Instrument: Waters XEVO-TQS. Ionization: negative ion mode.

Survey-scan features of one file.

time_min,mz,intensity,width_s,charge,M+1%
0.26,164.273,1.6e6,21,-,-
0.31,93.208,1.6e6,16,-,-
0.31,121.122,1.4e6,26,-,-
0.31,227.270,1.2e6,32,-,-
0.35,134.375,1.3e6,40,-,-
0.35,248.588,1.3e6,21,-,-
0.44,632.476,1.2e6,34,-,-
0.57,88.854,1.7e6,26,-,-
0.57,293.401,1.3e6,24,-,-
0.62,249.164,1.7e6,21,-,-
0.62,266.513,1.4e6,18,-,-
0.62,174.965,1.4e6,32,-,-
0.62,156.911,1.1e6,18,-,-
0.62,231.943,1.1e6,29,-,-
0.66,169.011,1.5e6,42,-,-
0.70,451.646,1.7e6,13,-,-
0.70,227.014,1.3e6,16,-,-
0.75,168.691,1.5e6,16,-,-
0.79,244.171,1.7e6,45,-,-
0.79,134.439,1.6e6,32,-,-
0.79,200.894,1.5e6,37,-,-
0.79,201.918,1.2e6,21,-,-
0.84,248.844,1.6e6,45,-,-
0.84,479.107,1.6e6,34,-,-
0.84,143.978,1.5e6,16,-,-
0.88,114.592,1.6e6,45,-,-
0.88,173.749,1.5e6,69,-,-
0.88,168.883,1.5e6,24,-,-
0.88,117.281,1.4e6,32,-,-
0.88,478.915,1.3e6,29,-,-
0.92,195.068,1.4e6,24,-,-
0.92,169.907,1.4e6,18,-,-
0.92,170.163,1.4e6,26,-,-
0.97,170.099,1.7e6,29,-,-
0.97,170.548,1.6e6,45,-,-
0.97,367.403,1.5e6,32,-,-
0.97,156.847,1.4e6,34,-,-
0.97,144.042,1.4e6,32,-,-
0.97,367.019,1.4e6,26,-,-
0.97,135.783,1.4e6,24,-,-
1.01,195.004,1.5e6,26,-,-
1.01,143.658,1.3e6,32,-,-
1.01,240.970,1.2e6,16,-,-
1.05,632.092,1.4e6,21,-,-
1.05,147.115,1.3e6,21,-,-
1.05,146.923,1.2e6,18,-,-
1.05,157.039,1.2e6,26,-,-
1.10,161.072,1.6e6,34,-,-
1.10,169.779,1.6e6,32,-,-
1.10,244.107,1.5e6,26,-,-
1.10,136.680,1.5e6,58,-,-
1.14,243.723,1.7e6,37,-,-
1.14,292.761,1.7e6,18,-,-
1.14,248.972,1.7e6,74,-,-
1.14,151.661,1.5e6,24,-,-
1.19,99.546,1.8e6,40,-,-
1.19,121.186,1.6e6,24,-,-
1.19,160.496,1.4e6,32,-,-
1.19,287.511,1.4e6,37,-,-
1.23,170.035,1.5e6,63,-,-
1.23,201.150,1.4e6,26,-,-
1.23,264.785,1.1e6,32,-,-
1.27,127.781,1.4e6,16,-,-
1.27,92.631,1.2e6,61,-,-
1.32,92.695,1.7e6,55,-,-
1.32,244.235,1.6e6,18,-,-
1.32,134.439,1.6e6,50,-,-
1.32,88.790,1.5e6,21,-,-
1.32,283.862,1.5e6,16,-,-
1.32,174.837,1.5e6,21,-,-
1.32,243.467,1.3e6,16,-,-
1.32,201.918,1.2e6,29,-,-
1.32,169.011,1.2e6,18,-,-
1.36,267.089,1.6e6,21,-,-
1.36,479.299,1.5e6,58,-,-
1.36,174.709,1.3e6,37,-,-
1.36,173.364,1.2e6,29,-,-
1.41,156.719,1.1e6,21,-,-
1.45,99.674,1.7e6,37,-,-
1.45,174.773,1.7e6,55,-,-
1.45,283.734,1.7e6,55,-,-
1.45,170.484,1.4e6,42,-,-
1.45,299.162,1.3e6,21,-,-
1.45,200.958,1.3e6,21,-,-
1.49,268.946,1.7e6,113,-,-
1.49,170.996,1.7e6,26,-,-
1.49,266.577,1.7e6,29,-,-
1.49,156.911,1.4e6,21,-,-
1.49,137.832,1.3e6,26,-,-
1.54,248.780,1.7e6,21,-,-
1.54,170.355,1.6e6,18,-,-
1.54,155.823,1.6e6,24,-,-
1.54,477.635,1.3e6,29,-,-
1.58,168.883,1.6e6,21,-,-
1.58,146.731,1.5e6,53,-,-
1.58,151.789,1.5e6,50,-,-
1.58,155.951,1.4e6,32,-,-
1.58,268.690,1.4e6,18,-,-
1.58,181.175,1.4e6,29,-,-
1.63,287.767,1.7e6,45,-,-
1.63,451.710,1.5e6,21,-,-
1.63,164.529,1.5e6,32,-,-
1.63,127.717,1.3e6,21,-,-
1.63,367.211,1.2e6,18,-,-
1.63,125.988,1.1e6,34,-,-
1.63,135.655,1.1e6,53,-,-
1.67,124.003,1.1e6,11,-,-
1.71,89.046,1.7e6,47,-,-
1.71,231.943,1.6e6,29,-,-
1.71,201.022,1.6e6,21,-,-
1.71,265.361,1.3e6,18,-,-
1.76,478.851,1.7e6,32,-,-
1.80,632.412,1.0e6,21,-,-
1.85,151.597,1.2e6,26,-,-
1.89,143.914,1.7e6,24,-,-
1.89,135.847,1.4e6,16,-,-
1.89,200.829,1.4e6,42,-,-
1.89,169.139,1.4e6,21,-,-
1.89,479.491,1.3e6,21,-,-
1.93,498.247,1.5e6,63,-,-
1.93,121.186,1.5e6,32,-,-
1.93,269.138,1.2e6,29,-,-
1.93,133.094,1.0e6,24,-,-
1.98,248.716,1.7e6,21,-,-
1.98,266.641,1.6e6,45,-,-
1.98,479.171,1.3e6,32,-,-
1.98,267.346,1.1e6,18,-,-
2.02,136.680,1.6e6,45,-,-
2.02,241.098,1.6e6,32,-,-
2.02,241.226,1.5e6,26,-,-
2.02,284.502,1.3e6,29,-,-
2.06,121.122,1.4e6,21,-,-
2.06,120.994,1.2e6,42,-,-
2.06,284.374,1.1e6,26,-,-
2.11,152.045,1.5e6,32,-,-
2.11,479.235,1.4e6,29,-,-
2.11,232.327,1.3e6,29,-,-
2.11,227.014,1.3e6,24,-,-
2.11,479.363,1.2e6,40,-,-
2.11,367.083,1.0e6,29,-,-
2.15,256.398,1.6e6,90,-,-
2.15,147.051,1.5e6,66,-,-
2.15,123.811,1.0e6,18,-,-
2.15,120.738,9.9e5,16,-,-
2.20,93.208,1.8e6,76,-,-
2.20,89.110,1.7e6,26,-,-
2.20,58.442,1.6e6,18,-,-
2.20,266.769,1.6e6,42,-,-
2.20,248.780,1.2e6,13,-,-
2.20,187.705,1.0e6,24,-,-
2.24,267.218,1.6e6,66,-,-
2.24,121.250,1.2e6,37,-,-
2.28,269.202,1.6e6,79,-,-
2.28,226.886,1.4e6,40,-,-
2.28,168.691,1.4e6,34,-,-
2.28,132.646,1.2e6,42,-,-
2.33,201.022,1.4e6,24,-,-
2.33,119.009,1.1e6,16,-,-
2.37,266.833,1.8e6,79,-,-
2.37,120.930,1.7e6,24,-,-
2.37,169.075,1.7e6,45,-,-
2.37,116.833,1.6e6,26,-,-
2.37,287.511,1.6e6,29,-,-
2.42,265.041,1.7e6,74,-,-
2.42,127.781,1.5e6,24,-,-
2.42,123.555,1.5e6,16,-,-
2.42,174.965,1.3e6,26,-,-
2.46,168.883,1.7e6,69,-,-
2.46,161.200,1.6e6,16,-,-
2.46,288.215,1.2e6,50,-,-
2.46,116.576,9.8e5,26,-,-
2.50,231.623,9.5e5,16,-,-
2.55,133.030,1.5e6,13,-,-
2.55,241.162,1.4e6,37,-,-
2.55,152.045,1.3e6,16,-,-
2.55,156.975,1.2e6,13,-,-
2.59,231.815,1.7e6,26,-,-
2.59,283.670,1.7e6,24,-,-
2.59,451.582,1.6e6,32,-,-
2.64,283.990,1.8e6,84,-,-
2.64,231.687,1.8e6,24,-,-
2.64,269.010,1.7e6,45,-,-
2.64,152.109,1.7e6,21,-,-
2.64,200.765,1.2e6,40,-,-
2.64,135.911,1.1e6,24,-,-
2.68,267.154,1.7e6,61,-,-
2.68,186.873,1.6e6,42,-,-
2.68,88.662,1.6e6,34,-,-
2.68,136.744,1.6e6,82,-,-
2.68,89.238,1.4e6,32,-,-
2.68,160.304,1.3e6,32,-,-
2.68,249.164,1.3e6,21,-,-
2.68,232.071,1.2e6,71,-,-
2.72,121.250,1.5e6,13,-,-
2.72,256.270,1.4e6,21,-,-
2.72,158.768,1.4e6,58,-,-
2.72,187.897,1.3e6,26,-,-
2.77,174.773,1.7e6,24,-,-
2.77,256.078,1.7e6,82,-,-
2.77,136.680,1.6e6,95,-,-
